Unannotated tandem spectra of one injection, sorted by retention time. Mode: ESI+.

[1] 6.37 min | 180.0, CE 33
1) 132.0: 17
2) 132.9: 61
3) 133.9: 46
4) 135.1: 10
5) 147.1: 5
6) 148.0: 20
7) 151.1: 7
8) 152.2: 3
9) 161.2: 8
10) 162.1: 17
11) 163.0: 100
12) 165.8: 6
13) 180.1: 3

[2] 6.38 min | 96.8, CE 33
1) 95.9: 83
2) 96.9: 100

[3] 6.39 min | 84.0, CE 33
1) 56.0: 1
2) 83.8: 100

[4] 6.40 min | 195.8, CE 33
1) 163.9: 100
2) 181.8: 4

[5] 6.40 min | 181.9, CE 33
1) 133.1: 49
2) 134.1: 100
3) 135.1: 45
4) 136.0: 6
5) 148.8: 13
6) 149.9: 92
7) 162.0: 4
8) 163.1: 14
9) 164.0: 11
10) 165.1: 3
11) 167.8: 22

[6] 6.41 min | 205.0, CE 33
1) 149.0: 5
2) 159.0: 3
3) 169.2: 12
4) 170.0: 25
5) 186.0: 66
6) 187.0: 100
7) 188.0: 7

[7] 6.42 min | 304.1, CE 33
1) 111.1: 2
2) 199.2: 15
3) 271.9: 2
4) 285.5: 3
5) 286.8: 100

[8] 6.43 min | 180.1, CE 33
1) 131.9: 13
2) 133.0: 46
3) 134.1: 38
4) 135.0: 11
5) 144.7: 3
6) 146.9: 3
7) 147.9: 10
8) 151.0: 5
9) 152.2: 2
10) 161.1: 8
11) 162.2: 14
12) 163.1: 100

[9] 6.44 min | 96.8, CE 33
1) 68.9: 1
2) 97.0: 100

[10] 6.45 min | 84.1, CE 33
1) 84.0: 100

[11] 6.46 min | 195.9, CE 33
1) 163.1: 5
2) 164.0: 100
3) 181.8: 4

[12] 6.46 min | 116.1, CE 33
1) 83.8: 100
2) 86.9: 3
3) 96.8: 6
4) 115.9: 84

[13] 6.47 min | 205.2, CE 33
1) 149.0: 8
2) 158.9: 4
3) 169.2: 10
4) 170.1: 22
5) 186.1: 60
6) 187.1: 100
7) 187.9: 8

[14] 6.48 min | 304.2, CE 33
1) 199.1: 19
2) 272.0: 2
3) 285.6: 4
4) 286.3: 17
5) 287.0: 100

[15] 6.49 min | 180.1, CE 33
1) 132.0: 18
2) 133.0: 97
3) 133.9: 100
4) 135.1: 22
5) 147.0: 3
6) 148.0: 5
7) 149.1: 2
8) 151.1: 5
9) 152.1: 4
10) 161.1: 9
11) 162.2: 27
12) 163.1: 85
13) 180.2: 3

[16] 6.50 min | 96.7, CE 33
1) 95.9: 58
2) 96.9: 100

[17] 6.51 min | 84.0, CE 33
1) 83.9: 100

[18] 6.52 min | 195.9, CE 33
1) 163.0: 3
2) 163.9: 100
3) 181.8: 4

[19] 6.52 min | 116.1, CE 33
1) 83.8: 100
2) 86.8: 2
3) 96.9: 8
4) 116.0: 82

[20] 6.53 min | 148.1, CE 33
1) 73.9: 5
2) 87.9: 3
3) 101.0: 16
4) 102.0: 37
5) 114.9: 3
6) 119.1: 4
7) 120.8: 9
8) 128.9: 73
9) 129.9: 100
10) 131.0: 21

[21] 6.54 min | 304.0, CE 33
1) 199.0: 21
2) 271.9: 2
3) 285.5: 4
4) 286.3: 10
5) 286.9: 100

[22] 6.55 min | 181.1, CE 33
1) 132.1: 6
2) 133.1: 72
3) 134.1: 100
4) 135.1: 25
5) 148.9: 10
6) 160.9: 3
7) 161.9: 6
8) 163.0: 41
9) 164.0: 4

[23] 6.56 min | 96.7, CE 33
1) 95.9: 54
2) 96.9: 100

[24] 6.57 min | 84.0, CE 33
1) 55.0: 1
2) 83.9: 100

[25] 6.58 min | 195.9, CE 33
1) 163.9: 100
2) 181.6: 4

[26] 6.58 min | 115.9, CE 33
1) 82.9: 2
2) 83.8: 100
3) 86.9: 4
4) 96.9: 8
5) 115.9: 90

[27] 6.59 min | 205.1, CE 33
1) 149.0: 10
2) 159.0: 2
3) 169.1: 11
4) 170.0: 22
5) 172.9: 2
6) 174.0: 2
7) 186.1: 60
8) 187.1: 100
9) 188.1: 7

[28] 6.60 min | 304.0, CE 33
1) 111.0: 3
2) 199.1: 19
3) 271.0: 2
4) 285.3: 3
5) 286.8: 100

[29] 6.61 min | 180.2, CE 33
1) 131.9: 9
2) 133.0: 73
3) 134.0: 100
4) 135.0: 19
5) 146.9: 2
6) 148.0: 3
7) 151.1: 3
8) 161.1: 6
9) 162.2: 13
10) 163.1: 66

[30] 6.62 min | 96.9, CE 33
1) 69.0: 1
2) 96.8: 100

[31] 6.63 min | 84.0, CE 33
1) 82.9: 1
2) 83.8: 100

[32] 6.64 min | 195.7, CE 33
1) 163.1: 8
2) 163.8: 100
3) 177.0: 2
4) 178.0: 2
5) 181.8: 4

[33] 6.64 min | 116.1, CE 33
1) 83.8: 100
2) 86.8: 3
3) 97.0: 10
4) 97.9: 2
5) 115.9: 82

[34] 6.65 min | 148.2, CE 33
1) 74.0: 4
2) 87.9: 4
3) 100.9: 13
4) 101.9: 42
5) 102.9: 3
6) 119.0: 3
7) 121.0: 8
8) 128.9: 57
9) 130.0: 100
10) 130.9: 22
11) 148.2: 5

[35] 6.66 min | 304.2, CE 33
1) 199.0: 17
2) 285.9: 8
3) 286.8: 100

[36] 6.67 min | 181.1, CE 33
1) 132.3: 10
2) 133.1: 80
3) 134.1: 100
4) 135.1: 27
5) 148.9: 11
6) 161.0: 3
7) 162.0: 7
8) 163.1: 37
9) 164.1: 6

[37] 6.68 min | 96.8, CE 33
1) 96.0: 44
2) 96.9: 100

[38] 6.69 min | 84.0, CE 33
1) 83.8: 100

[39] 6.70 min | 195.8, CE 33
1) 162.9: 6
2) 163.9: 100
3) 177.1: 2
4) 181.7: 5

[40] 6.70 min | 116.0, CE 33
1) 83.8: 100
2) 86.9: 3
3) 87.8: 2
4) 96.8: 10
5) 98.0: 2
6) 115.8: 76

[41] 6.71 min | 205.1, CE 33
1) 94.9: 2
2) 109.0: 2
3) 135.1: 2
4) 148.9: 22
5) 158.8: 5
6) 169.0: 8
7) 170.0: 23
8) 172.0: 2
9) 174.0: 6
10) 186.1: 61
11) 187.1: 100
12) 188.0: 8

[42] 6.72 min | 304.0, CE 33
1) 111.1: 2
2) 199.1: 23
3) 272.2: 2
4) 286.3: 23
5) 287.0: 100

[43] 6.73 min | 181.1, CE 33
1) 132.0: 5
2) 133.0: 70
3) 134.1: 100
4) 135.0: 28
5) 136.0: 3
6) 148.9: 11
7) 160.9: 2
8) 162.0: 7
9) 163.0: 31
10) 164.0: 5

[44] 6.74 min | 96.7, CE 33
1) 96.0: 43
2) 97.0: 100

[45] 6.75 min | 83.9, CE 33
1) 82.8: 1
2) 83.8: 100

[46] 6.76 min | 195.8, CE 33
1) 163.2: 15
2) 163.9: 100
3) 177.1: 4
4) 178.0: 3
5) 181.7: 6

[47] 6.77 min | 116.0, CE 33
1) 83.8: 100
2) 86.8: 4
3) 87.9: 2
4) 96.8: 15
5) 98.0: 3
6) 115.9: 82

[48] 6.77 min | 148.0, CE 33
1) 74.0: 8
2) 87.9: 5
3) 100.9: 15
4) 102.0: 40
5) 115.0: 3
6) 118.9: 3
7) 121.0: 7
8) 128.9: 67
9) 129.9: 100
10) 131.1: 19

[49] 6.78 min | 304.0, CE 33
1) 111.0: 2
2) 199.0: 18
3) 286.0: 5
4) 286.8: 100

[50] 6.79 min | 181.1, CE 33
1) 132.3: 8
2) 133.0: 59
3) 134.0: 100
4) 135.0: 27
5) 136.0: 2
6) 149.0: 8
7) 161.2: 4
8) 162.2: 7
9) 163.1: 25
10) 164.1: 5

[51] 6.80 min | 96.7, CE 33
1) 78.9: 2
2) 97.0: 100

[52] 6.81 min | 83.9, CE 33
1) 83.8: 100

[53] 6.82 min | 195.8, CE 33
1) 163.2: 16
2) 163.9: 100
3) 177.0: 5
4) 178.0: 4
5) 179.1: 3
6) 181.9: 4

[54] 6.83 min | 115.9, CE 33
1) 83.0: 3
2) 83.9: 100
3) 86.9: 4
4) 87.9: 3
5) 96.9: 16
6) 97.9: 3
7) 116.0: 76

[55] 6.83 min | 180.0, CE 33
1) 122.9: 3
2) 131.9: 17
3) 132.9: 75
4) 134.1: 48
5) 135.0: 14
6) 145.1: 2
7) 146.9: 7
8) 148.1: 3
9) 151.0: 8
10) 152.0: 4
11) 160.8: 14
12) 161.9: 15
13) 163.0: 100
14) 180.2: 2

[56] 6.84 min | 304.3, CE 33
1) 199.1: 13
2) 285.9: 6
3) 286.8: 100

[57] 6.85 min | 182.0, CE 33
1) 132.9: 47
2) 134.0: 100
3) 134.9: 39
4) 135.9: 5
5) 148.9: 3
6) 161.0: 2
7) 162.0: 3
8) 162.9: 6
9) 163.9: 9
10) 165.1: 3

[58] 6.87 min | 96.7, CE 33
1) 79.0: 2
2) 96.9: 100

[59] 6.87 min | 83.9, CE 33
1) 55.0: 1
2) 83.8: 100

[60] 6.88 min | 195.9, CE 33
1) 163.2: 32
2) 163.9: 100
3) 177.0: 7
4) 178.0: 9
5) 179.0: 7
6) 181.9: 5

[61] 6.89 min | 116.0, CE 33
1) 83.4: 5
2) 84.1: 100
3) 86.9: 4
4) 88.0: 3
5) 96.8: 9
6) 99.0: 2
7) 115.9: 82

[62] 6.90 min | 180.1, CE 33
1) 122.8: 4
2) 131.9: 12
3) 133.0: 75
4) 134.0: 80
5) 134.9: 21
6) 145.1: 2
7) 146.9: 6
8) 148.0: 3
9) 151.0: 7
10) 152.1: 4
11) 160.9: 10
12) 162.0: 14
13) 163.0: 100
14) 180.1: 3

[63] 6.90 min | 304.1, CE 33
1) 199.1: 19
2) 285.0: 2
3) 286.1: 11
4) 286.8: 100

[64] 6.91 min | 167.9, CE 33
1) 84.0: 33
2) 85.0: 5
3) 106.9: 5
4) 121.0: 58
5) 121.9: 25
6) 123.1: 7
7) 132.0: 5
8) 135.0: 18
9) 136.0: 5
10) 138.9: 22
11) 140.2: 30
12) 149.0: 44
13) 150.0: 100
14) 150.9: 69

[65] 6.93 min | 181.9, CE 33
1) 133.1: 49
2) 134.1: 100
3) 135.1: 38
4) 136.1: 4
5) 148.8: 3
6) 161.0: 2
7) 162.0: 3
8) 163.1: 6
9) 164.0: 11
10) 165.2: 3

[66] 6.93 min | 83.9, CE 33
1) 83.9: 100

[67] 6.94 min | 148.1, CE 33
1) 74.0: 3
2) 87.9: 3
3) 101.0: 10
4) 102.0: 39
5) 118.9: 4
6) 120.8: 6
7) 128.9: 45
8) 129.9: 100
9) 131.0: 22
10) 148.3: 6

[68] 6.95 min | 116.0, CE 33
1) 83.8: 100
2) 86.8: 5
3) 88.0: 3
4) 96.9: 11
5) 115.9: 74

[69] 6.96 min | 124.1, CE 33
1) 67.9: 6
2) 94.9: 2
3) 106.9: 100
4) 124.0: 67

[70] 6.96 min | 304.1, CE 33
1) 111.0: 3
2) 199.0: 16
3) 285.1: 2
4) 286.2: 8
5) 286.8: 100

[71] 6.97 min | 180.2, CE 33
1) 132.1: 11
2) 133.1: 83
3) 134.1: 100
4) 135.1: 26
5) 146.9: 2
6) 151.0: 4
7) 152.0: 2
8) 161.0: 7
9) 162.0: 16
10) 163.1: 87
11) 180.1: 2

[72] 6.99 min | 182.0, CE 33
1) 133.0: 51
2) 133.9: 100
3) 134.9: 41
4) 136.0: 5
5) 162.0: 3
6) 163.1: 7
7) 163.9: 13
8) 165.0: 4

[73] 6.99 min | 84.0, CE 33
1) 83.9: 100

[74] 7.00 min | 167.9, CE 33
1) 83.9: 30
2) 84.9: 6
3) 120.8: 49
4) 121.9: 28
5) 123.0: 6
6) 124.9: 4
7) 129.9: 4
8) 131.9: 4
9) 135.0: 7
10) 138.9: 16
11) 140.0: 25
12) 148.9: 41
13) 149.9: 100
14) 151.1: 72

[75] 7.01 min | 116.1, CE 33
1) 83.8: 100
2) 86.9: 5
3) 96.9: 10
4) 98.0: 2
5) 115.9: 67

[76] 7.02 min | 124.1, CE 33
1) 67.9: 7
2) 94.9: 2
3) 106.0: 5
4) 106.9: 100
5) 124.0: 72

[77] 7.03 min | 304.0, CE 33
1) 110.9: 4
2) 199.1: 25
3) 285.4: 6
4) 286.4: 35
5) 287.0: 100

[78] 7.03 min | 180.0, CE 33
1) 123.0: 3
2) 132.0: 15
3) 133.0: 68
4) 134.0: 58
5) 135.1: 22
6) 146.8: 5
7) 148.1: 2
8) 151.1: 9
9) 152.0: 5
10) 161.0: 16
11) 161.9: 22
12) 163.1: 100
13) 180.2: 4

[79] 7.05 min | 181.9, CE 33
1) 133.1: 50
2) 134.0: 100
3) 135.0: 42
4) 136.1: 6
5) 160.8: 2
6) 162.0: 3
7) 163.1: 7
8) 163.9: 17
9) 165.1: 4

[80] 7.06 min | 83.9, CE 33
1) 54.9: 1
2) 83.9: 100

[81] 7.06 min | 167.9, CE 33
1) 83.8: 26
2) 85.0: 7
3) 120.9: 54
4) 122.0: 26
5) 123.0: 8
6) 130.1: 5
7) 134.9: 6
8) 139.0: 19
9) 140.1: 29
10) 148.4: 7
11) 149.2: 56
12) 149.9: 100
13) 150.9: 75
14) 168.0: 6

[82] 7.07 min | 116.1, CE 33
1) 84.0: 100
2) 86.9: 4
3) 88.0: 3
4) 96.9: 12
5) 98.0: 3
6) 98.9: 2
7) 115.9: 75

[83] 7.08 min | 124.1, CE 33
1) 56.9: 2
2) 67.9: 8
3) 95.0: 3
4) 106.4: 17
5) 107.1: 100
6) 123.9: 81

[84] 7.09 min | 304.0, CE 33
1) 111.0: 3
2) 199.1: 22
3) 285.6: 6
4) 286.3: 16
5) 287.0: 100

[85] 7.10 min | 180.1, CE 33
1) 122.9: 3
2) 132.0: 14
3) 133.0: 77
4) 134.0: 82
5) 135.0: 24
6) 136.0: 3
7) 147.0: 4
8) 151.1: 6
9) 152.0: 4
10) 161.1: 12
11) 161.9: 18
12) 163.0: 100
13) 180.0: 4

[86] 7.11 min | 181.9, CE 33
1) 133.0: 48
2) 134.0: 100
3) 134.9: 40
4) 135.9: 5
5) 162.1: 4
6) 163.1: 6
7) 164.0: 19
8) 165.0: 3

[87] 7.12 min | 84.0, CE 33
1) 83.9: 100

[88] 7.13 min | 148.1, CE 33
1) 73.9: 3
2) 87.9: 4
3) 101.0: 12
4) 102.0: 39
5) 119.0: 6
6) 119.9: 2
7) 120.9: 9
8) 129.0: 48
9) 130.0: 100
10) 131.0: 28

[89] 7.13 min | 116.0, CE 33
1) 83.8: 100
2) 86.8: 6
3) 88.0: 3
4) 96.9: 12
5) 98.1: 4
6) 115.9: 72

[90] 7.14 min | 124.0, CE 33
1) 67.9: 7
2) 94.8: 3
3) 106.1: 4
4) 107.0: 100
5) 123.9: 69

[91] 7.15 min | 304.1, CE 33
1) 199.1: 16
2) 285.2: 3
3) 286.8: 100

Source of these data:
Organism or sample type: Nicotiana tabacum
Method: LC-MS positive ion mode, Thermo LTQ
Material: leaf
Strain: White Burley
Study: M-CMV infected Nicotiana tabacum
Repository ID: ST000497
